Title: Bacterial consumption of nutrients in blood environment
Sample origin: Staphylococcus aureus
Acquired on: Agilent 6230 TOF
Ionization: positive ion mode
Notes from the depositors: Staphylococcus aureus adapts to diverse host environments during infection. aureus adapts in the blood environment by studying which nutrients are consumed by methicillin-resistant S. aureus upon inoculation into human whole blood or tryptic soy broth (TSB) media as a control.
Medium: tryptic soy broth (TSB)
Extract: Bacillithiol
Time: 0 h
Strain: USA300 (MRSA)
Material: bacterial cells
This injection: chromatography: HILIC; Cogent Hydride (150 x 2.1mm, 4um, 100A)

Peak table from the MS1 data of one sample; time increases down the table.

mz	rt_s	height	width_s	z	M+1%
121.555	910	9.2e3	14	-	-
112.553	911	1.6e4	25	-	-
283.106	911	1.2e4	63	-	-
323.183	911	9.4e3	28	-	-
323.045	911	8.9e3	11	-	-
172.088	911	8.2e3	7	-	-
296.164	911	7.8e3	37	-	-
277.151	912	1.3e4	19	-	-
399.246	912	8.5e3	14	-	-
335.189	912	7.8e3	4	-	-
309.147	913	1.1e4	10	-	-
268.196	913	7.2e3	4	-	-
280.170	915	9.2e3	12	-	-
281.168	916	1.6e4	63	-	-
182.092	916	1.6e4	7	-	-
297.163	916	8.7e3	11	-	-
142.079	916	8.4e3	10	-	-
80.045	917	3.1e4	12	-	-
307.222	917	7.2e3	42	-	-
271.113	918	2.1e4	43	-	-
263.171	918	1.1e4	24	-	-
335.193	918	7.6e3	20	-	-
291.116	918	7.2e3	14	-	-
151.127	918	7.1e3	6	-	-
235.124	919	2.0e4	19	-	-
170.076	919	1.1e4	21	-	-
216.076	919	9.2e3	9	-	-
383.153	920	2.7e4	84	-	-
134.083	920	2.0e4	17	-	-
203.059	920	1.7e4	12	-	-
246.080	920	1.6e4	10	-	-
196.092	920	1.3e4	7	-	-
309.153	922	1.2e4	9	-	-
351.192	922	1.0e4	5	-	-
307.142	923	1.0e4	11	-	-
323.176	923	8.4e3	8	-	-
251.123	924	2.3e4	19	-	-
295.206	924	2.0e4	13	-	-
191.064	924	9.6e3	33	-	-
254.110	925	7.3e3	7	-	-
336.322	925	7.1e3	44	-	-
218.147	926	7.1e3	13	-	-
223.096	927	1.6e4	25	-	-
213.103	927	1.2e4	86	-	-
240.127	927	7.3e3	50	-	-
200.023	928	1.1e4	15	-	-
196.090	931	1.3e4	25	-	-
322.191	932	1.9e4	97	-	-
280.175	932	9.6e3	10	-	-
279.212	932	7.4e3	8	-	-
238.113	933	1.1e4	14	-	-
236.079	933	9.6e3	16	-	-
276.077	935	1.0e4	21	-	-
191.062	936	9.3e3	4	-	-
251.121	937	1.7e4	5	-	-
222.111	937	1.1e4	12	-	-
520.343	937	8.3e3	59	-	-
218.152	937	7.7e3	60	-	-
230.174	937	7.3e3	45	-	-
278.214	938	2.1e4	55	-	-
179.159	938	1.3e4	8	-	-
210.102	939	2.0e4	55	-	-
76.036	939	1.7e4	21	-	-
205.059	939	1.6e4	38	-	-
249.101	939	1.4e4	7	-	-
132.101	940	1.5e4	163	-	-
204.544	940	7.3e3	46	-	-
127.069	941	3.5e4	23	-	-
248.090	941	1.6e4	31	-	-
293.041	941	7.9e3	19	-	-
254.099	941	7.4e3	12	-	-
228.097	942	3.2e4	300	-	-
215.108	942	1.9e4	6	-	-
232.104	942	1.3e4	30	-	-
147.005	942	8.4e3	7	-	-
218.046	942	8.0e3	27	-	-
112.553	943	1.6e4	19	-	-
272.088	943	1.2e4	20	-	-
171.070	943	1.2e4	7	-	-
285.095	943	1.1e4	16	-	-
288.114	943	8.8e3	22	-	-
362.979	943	8.6e3	16	-	-
189.062	943	7.9e3	23	-	-
298.019	943	7.3e3	12	-	-
205.051	944	1.6e4	72	-	-
192.071	944	1.1e4	11	-	-
321.017	944	7.8e3	4	-	-
279.153	944	7.7e3	8	-	-
199.020	945	3.5e4	9	-	-
263.087	945	2.3e4	186	-	-
252.991	945	1.6e4	33	-	-
313.996	945	1.5e4	122	-	-
315.029	945	1.2e4	135	-	-
113.048	945	1.1e4	99	-	-
153.073	945	1.0e4	85	-	-
319.137	945	8.9e3	15	-	-
126.567	945	7.3e3	38	-	-
132.070	946	2.0e4	200	-	-
76.034	946	1.9e4	13	-	-
322.185	946	1.7e4	20	-	-
